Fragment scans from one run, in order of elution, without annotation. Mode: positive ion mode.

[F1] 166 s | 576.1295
254.0346 (999) | 415.0820 (930) | 236.0241 (430) | 397.0706 (373) | 272.0450 (352) | 210.0450 (323) | 228.0549 (269) | 345.1128 (233) | 327.1027 (217) | 416.0847 (195) | 192.0345 (151) | 218.0123 (147) | 255.0381 (134) | 398.0772 (105) | 371.0925 (99) | 105.0331 (77) | 328.1057 (68) | 346.1166 (68) | 219.0629 (66) | 180.0679 (65) | 174.0239 (59) | 358.0596 (54) | 395.0931 (54) | 237.0290 (51)

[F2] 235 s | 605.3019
253.1306 (999) | 156.0774 (699) | 219.0803 (631) | 171.0768 (444) | 235.1198 (275) | 247.0766 (242) | 355.2333 (150) | 242.1507 (148) | 244.0937 (148) | 366.2147 (145) | 110.0709 (124) | 216.0968 (112) | 258.1070 (109) | 254.1335 (95) | 86.0980 (93) | 226.0833 (90) | 236.1236 (86) | 592.3856 (84) | 479.2966 (83) | 229.0647 (80) | 301.1164 (79) | 372.1512 (75) | 361.1158 (70) | 87.0569 (67) | 172.0779 (66) | 301.0732 (66) | 153.0678 (65) | 199.1815 (63)

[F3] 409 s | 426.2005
426.2010 (999) | 121.1030 (102) | 189.1646 (94) | 149.0966 (91) | 133.1007 (89) | 205.1604 (88) | 149.1345 (87) | 175.1479 (82) | 307.1944 (74) | 147.1198 (73) | 161.1350 (71) | 189.1304 (65) | 201.1642 (64) | 159.1162 (59) | 119.0852 (54) | 163.1512 (53) | 123.1187 (51) | 173.1324 (47) | 203.1777 (44) | 109.1046 (42) | 97.0647 (37) | 199.1501 (37) | 283.2406 (37) | 254.0038 (34) | 408.1886 (34) | 409.3423 (34) | 187.1432 (33) | 336.1912 (33)

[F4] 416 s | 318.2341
95.0851 (999) | 81.0711 (810) | 83.0863 (795) | 147.1171 (746) | 149.0132 (714) | 105.0715 (610) | 133.1033 (610) | 189.1630 (530) | 259.1232 (521) | 149.1326 (510) | 123.1128 (457) | 131.0020 (437) | 107.0857 (417) | 232.9318 (417) | 295.1606 (417) | 111.0845 (413) | 121.1012 (397) | 108.0888 (357) | 309.1655 (357) | 185.1328 (337) | 69.0668 (325) | 110.9765 (309)

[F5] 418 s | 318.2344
95.0849 (999) | 121.1030 (566) | 119.0895 (500) | 135.1184 (489) | 105.0703 (485) | 83.0829 (475) | 175.1551 (464) | 93.0706 (436) | 97.1019 (433) | 147.1176 (419) | 147.0383 (401) | 149.0127 (380) | 232.9351 (352) | 259.1249 (345) | 81.0712 (324) | 107.0862 (320) | 149.1316 (310) | 309.1822 (306) | 110.9771 (299) | 227.1342 (292) | 163.1496 (289)

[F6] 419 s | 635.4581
355.2176 (999) | 337.2073 (715) | 356.2215 (205) | 338.2103 (173) | 635.4605 (65)

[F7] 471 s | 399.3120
399.3133 (999) | 337.2068 (483) | 341.1816 (210) | 338.2151 (112) | 228.1385 (99) | 373.1864 (99) | 369.2315 (95) | 397.2298 (90) | 319.2031 (62) | 266.1656 (52) | 84.9604 (50)

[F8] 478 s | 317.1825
317.1821 (999) | 128.9861 (84)

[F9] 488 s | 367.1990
367.1987 (999) | 227.0599 (67) | 267.0964 (51) | 119.0170 (49) | 181.0576 (41)

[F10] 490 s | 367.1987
367.1996 (999) | 317.2041 (111) | 215.0646 (85) | 267.0963 (80) | 201.0464 (55) | 227.0631 (51) | 228.0723 (51) | 365.1772 (51)

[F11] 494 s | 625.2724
622.0349 (999) | 623.0378 (246) | 540.0134 (116) | 625.2717 (68) | 477.9954 (51) | 558.0262 (43)

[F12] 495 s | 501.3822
501.3817 (999) | 499.3458 (214) | 174.0162 (49) | 484.3149 (46) | 177.1678 (43)

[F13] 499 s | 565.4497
565.4509 (999) | 293.2136 (141) | 295.2294 (109) | 294.2149 (32) | 296.2315 (23) | 563.2705 (12) | 563.3988 (7) | 264.2440 (7) | 263.2396 (6)

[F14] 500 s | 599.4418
337.2094 (999) | 319.1988 (209) | 338.2130 (173) | 355.2203 (138) | 320.2029 (49) | 356.2239 (46)

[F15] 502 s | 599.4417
337.2092 (999) | 319.1997 (204) | 338.2126 (187) | 355.2210 (161) | 279.2345 (107) | 320.2002 (43)

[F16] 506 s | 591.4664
591.4675 (999) | 293.2117 (154) | 321.2444 (113) | 294.2174 (31) | 322.2502 (23) | 357.2531 (9) | 589.4559 (9) | 589.4007 (9) | 310.3205 (8)

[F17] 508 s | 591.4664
591.4669 (999) | 293.2121 (134) | 321.2434 (106) | 533.2609 (98) | 534.2579 (35) | 322.2468 (31) | 294.2156 (17) | 460.2316 (14) | 506.2390 (8) | 461.2406 (7) | 589.4244 (7)

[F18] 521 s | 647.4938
337.2396 (999) | 647.4901 (332) | 338.2433 (188) | 333.2455 (136)

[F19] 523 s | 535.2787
535.2776 (999) | 507.2789 (77) | 435.2592 (46) | 447.2237 (39) | 506.2484 (33) | 509.2989 (28) | 508.2878 (24) | 282.2755 (21) | 497.2881 (20) | 436.2671 (20) | 355.0748 (17) | 225.0489 (17) | 448.2326 (15) | 433.2567 (14) | 309.2860 (13)

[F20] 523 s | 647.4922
337.2392 (999) | 647.4947 (394) | 338.2433 (218) | 333.2436 (107) | 339.2199 (48) | 334.2494 (48)

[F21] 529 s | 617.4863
319.2306 (999) | 321.2460 (737) | 617.4835 (425) | 540.0139 (308) | 320.2332 (251) | 322.2490 (170) | 615.5942 (122) | 477.9918 (101) | 558.0234 (101) | 413.9811 (73) | 476.0029 (73) | 393.9767 (69) | 455.9960 (67) | 415.9748 (62) | 321.1926 (52) | 351.9617 (42)

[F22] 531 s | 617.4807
319.2290 (999) | 321.2442 (687) | 617.4839 (465) | 540.0136 (330) | 320.2341 (202) | 477.9963 (191) | 615.5914 (169) | 558.0260 (150) | 322.2483 (121) | 393.9726 (112) | 475.9958 (101) | 455.9977 (73) | 413.9870 (63) | 615.4557 (45)

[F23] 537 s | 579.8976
87.0465 (999) | 117.0939 (186) | 203.1348 (134) | 261.2196 (129)

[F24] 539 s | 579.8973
87.0457 (999) | 203.1304 (282) | 95.0871 (249) | 559.3766 (240) | 261.1794 (195) | 300.8925 (147) | 577.5025 (142)

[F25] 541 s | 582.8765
582.8781 (999) | 87.0451 (268) | 559.3710 (137) | 158.9696 (85)

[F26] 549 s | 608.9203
87.0463 (999) | 607.2988 (359) | 588.9054 (151) | 588.4001 (104) | 417.2575 (88) | 341.1996 (85) | 359.2111 (62) | 355.0829 (59)

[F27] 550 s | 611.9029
611.8997 (999) | 87.0453 (282) | 588.3975 (89) | 203.1314 (60) | 608.3071 (54) | 341.1936 (49) | 475.2943 (44) | 145.0882 (35) | 573.3758 (34) | 399.2440 (30)

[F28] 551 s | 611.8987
611.9024 (999) | 87.0459 (311) | 588.3964 (96) | 588.9029 (70) | 203.1356 (67) | 359.2135 (41) | 589.3907 (39) | 145.0875 (33) | 609.3005 (33) | 261.1813 (32)

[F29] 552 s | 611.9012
611.9011 (999) | 87.0463 (283) | 355.0714 (110) | 588.3990 (98) | 203.1315 (85) | 609.3116 (82) | 200.1259 (57) | 356.0797 (56) | 475.2880 (54) | 588.8993 (54)

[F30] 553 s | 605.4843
605.4855 (999) | 307.2308 (171) | 321.2448 (108) | 603.4108 (51) | 87.0459 (30) | 308.2320 (28) | 322.2487 (18) | 399.2369 (8)

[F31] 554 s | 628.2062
355.0768 (999) | 223.0679 (531) | 299.0674 (492) | 356.0754 (374) | 285.0150 (330) | 371.1086 (258) | 225.0481 (220) | 359.0352 (219) | 357.0755 (174) | 167.0584 (130) | 300.0698 (113) | 429.0946 (104) | 372.1078 (101) | 224.0676 (94) | 360.0338 (85) | 297.0871 (81) | 73.0482 (78) | 373.0937 (75) | 301.0675 (66) | 281.0576 (63) | 286.0172 (62) | 149.0468 (62) | 226.0476 (57) | 91.0597 (52) | 287.0080 (46) | 341.0187 (46) | 361.0361 (45) | 267.0015 (44)

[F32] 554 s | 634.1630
634.1589 (999) | 357.0738 (292) | 356.0771 (228) | 358.0726 (214) | 300.0683 (191) | 223.0688 (166) | 299.0666 (166) | 225.0660 (149) | 301.0680 (147) | 287.0176 (145) | 631.4097 (122) | 226.9562 (108) | 158.9666 (98) | 359.0651 (93) | 224.0691 (92) | 373.1016 (84) | 226.0638 (74) | 355.0760 (67) | 360.0339 (65) | 374.1062 (57) | 302.0684 (54)

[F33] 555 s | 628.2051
355.0769 (999) | 223.0684 (584) | 299.0666 (470) | 285.0148 (390) | 356.0761 (360) | 225.0491 (247) | 371.1076 (220) | 359.0346 (210) | 357.0747 (189) | 300.0682 (143) | 224.0683 (123) | 286.0153 (119) | 281.0591 (101) | 301.0659 (94) | 429.0986 (93) | 297.0875 (83) | 267.0054 (80) | 372.1049 (77) | 167.0583 (72) | 226.0474 (69) | 303.0267 (69) | 360.0356 (65) | 341.0273 (60) | 73.0479 (58) | 91.0591 (56) | 149.0476 (55) | 358.0782 (52) | 287.0159 (46)

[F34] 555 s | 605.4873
605.4866 (999) | 307.2319 (137) | 321.2474 (82) | 603.4144 (53) | 308.2346 (41) | 87.0473 (40) | 322.2517 (22) | 117.0934 (16)

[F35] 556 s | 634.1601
634.1625 (999) | 357.0739 (369) | 226.9573 (363) | 87.0470 (360) | 358.0719 (319) | 223.0668 (301) | 356.0736 (252) | 224.0688 (249) | 285.0145 (240) | 227.0506 (230) | 301.0731 (207) | 287.0130 (204) | 158.9682 (176) | 300.0702 (176) | 299.0657 (175) | 225.0477 (173) | 359.0411 (166) | 91.0583 (162) | 225.0703 (138) | 302.0630 (137) | 226.0502 (128) | 362.0376 (122) | 355.0732 (112)

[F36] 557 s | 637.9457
87.0457 (999) | 635.1600 (657) | 226.9578 (377) | 636.1642 (337) | 117.0945 (167) | 617.4130 (159) | 617.9185 (139) | 311.2984 (127) | 261.1736 (114) | 417.2466 (99) | 145.0898 (98)

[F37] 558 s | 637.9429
87.0461 (999) | 226.9571 (159) | 203.1340 (155) | 617.4136 (138) | 117.0943 (126) | 635.1592 (126) | 617.9263 (117) | 145.0895 (98) | 311.3073 (70) | 475.2981 (69) | 460.8189 (61) | 341.1993 (59) | 533.3400 (58) | 636.1616 (57) | 390.8588 (54)

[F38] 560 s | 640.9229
640.9227 (999) | 87.0458 (345) | 617.4130 (93) | 203.1322 (88) | 617.9240 (66) | 417.2544 (62) | 533.3409 (41) | 341.2033 (39) | 145.0907 (34) | 359.2023 (32) | 322.8680 (31) | 283.2658 (30) | 399.2444 (30) | 311.3012 (28) | 460.8258 (25)

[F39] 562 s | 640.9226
640.9224 (999) | 87.0453 (280) | 617.4203 (96) | 533.3410 (57) | 617.9177 (44) | 475.3013 (39) | 81.0357 (38) | 203.1328 (36) | 359.2128 (30) | 618.4262 (29) | 133.0901 (27) | 417.2530 (26)

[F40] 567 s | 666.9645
87.0449 (999) | 203.1334 (459) | 646.4451 (405) | 646.9463 (328) | 417.2564 (294) | 101.0993 (247) | 117.0933 (239) | 599.4489 (200)

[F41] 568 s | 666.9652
87.0465 (999) | 646.4399 (273) | 203.1304 (201) | 646.9384 (190) | 261.1770 (160) | 117.0925 (123) | 99.0807 (115) | 175.1390 (107) | 417.2522 (95) | 457.2965 (80) | 200.1260 (77) | 599.4416 (77) | 533.3373 (65) | 145.0890 (64) | 81.0352 (63) | 591.3844 (63) | 475.2668 (59) | 204.1350 (57)

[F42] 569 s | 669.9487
669.9474 (999) | 87.0460 (337) | 646.9351 (62) | 646.4419 (59) | 417.2550 (48) | 203.1298 (47) | 88.0481 (41) | 533.3411 (40) | 261.1744 (33) | 359.2106 (30) | 475.2961 (29) | 649.4296 (27) | 145.0889 (26) | 229.1479 (24)

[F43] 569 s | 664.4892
87.0455 (999) | 203.1309 (165) | 145.0897 (122) | 649.4296 (105) | 117.0918 (91) | 646.4508 (85) | 341.2042 (84) | 233.1804 (83) | 533.3384 (69) | 204.1366 (64) | 261.1725 (58) | 175.1346 (55) | 591.3825 (54) | 664.4908 (51) | 184.8905 (49)

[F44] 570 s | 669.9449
669.9460 (999) | 87.0463 (316) | 646.4419 (89) | 203.1319 (65) | 646.9359 (49) | 145.0888 (38) | 261.1750 (36) | 649.4210 (33) | 81.0320 (29) | 647.4379 (28) | 359.2153 (27) | 591.3784 (24) | 88.0500 (24) | 573.3730 (19) | 533.3416 (19) | 341.1987 (19) | 200.1298 (18) | 352.8410 (17)

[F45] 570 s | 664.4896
87.0458 (999) | 203.1348 (194) | 117.0931 (186) | 175.1403 (133) | 261.1719 (114) | 417.2582 (106) | 145.0882 (103) | 475.2957 (93) | 646.4464 (66) | 204.1394 (64) | 591.3901 (55) | 359.2077 (54) | 457.2807 (52)

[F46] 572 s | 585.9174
582.8752 (999) | 157.1228 (919) | 583.3812 (854) | 215.1683 (638) | 582.3818 (633)

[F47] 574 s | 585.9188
157.1258 (999) | 582.8835 (838) | 582.3743 (288) | 583.3780 (262) | 176.0707 (248) | 565.9124 (242) | 158.9714 (236) | 226.9567 (225)

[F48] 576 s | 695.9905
87.0460 (999) | 117.0948 (209) | 226.9579 (142) | 145.0907 (135) | 675.9664 (135) | 693.4604 (133) | 158.9657 (116) | 675.4592 (109) | 81.0332 (107) | 505.3446 (107) | 233.1809 (103) | 175.1360 (102) | 200.1243 (100) | 475.2974 (96) | 216.9239 (90)

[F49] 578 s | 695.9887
87.0466 (999) | 675.4678 (237) | 203.1330 (190) | 117.0936 (123) | 175.1387 (122) | 145.0902 (116) | 341.2000 (105) | 261.1780 (104) | 675.9664 (98) | 226.9569 (92) | 200.1283 (81) | 417.2588 (77) | 88.0483 (65) | 475.2969 (65) | 158.9711 (55) | 115.0775 (54) | 218.9267 (52) | 621.4311 (49) | 319.2208 (49) | 233.1774 (45) | 81.0349 (44) | 359.2166 (44) | 649.4258 (43)

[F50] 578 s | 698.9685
698.9694 (999) | 87.0462 (337) | 675.4627 (73) | 203.1336 (64) | 417.2550 (41) | 200.1286 (38) | 261.1747 (34) | 226.9567 (32) | 591.3867 (30) | 117.0961 (29) | 175.1389 (28) | 81.0327 (25) | 341.2034 (24) | 399.2409 (24) | 563.3889 (22) | 145.0907 (21) | 475.2971 (21) | 447.2851 (21) | 389.2643 (21) | 505.3403 (20) | 90.9752 (20) | 457.2915 (20) | 533.3406 (20) | 186.1301 (19) | 359.2112 (18) | 675.9810 (18) | 622.4301 (18) | 603.4275 (17)

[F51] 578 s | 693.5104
87.0457 (999) | 203.1328 (411) | 261.1765 (262) | 117.0933 (242) | 233.1835 (192) | 99.0829 (139) | 341.1995 (132) | 175.1356 (130) | 200.1273 (122) | 145.0892 (113) | 691.4664 (102) | 675.4641 (88) | 690.4710 (82) | 649.4205 (76) | 81.0328 (68)

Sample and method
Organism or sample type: Mus musculus
Mass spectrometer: maXis
Preparation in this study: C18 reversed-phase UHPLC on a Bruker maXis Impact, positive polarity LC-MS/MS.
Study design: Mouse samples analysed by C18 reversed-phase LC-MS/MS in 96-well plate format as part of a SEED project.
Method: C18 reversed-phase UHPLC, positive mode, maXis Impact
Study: SEED - select analysis files
Keywords: SEED
Accession: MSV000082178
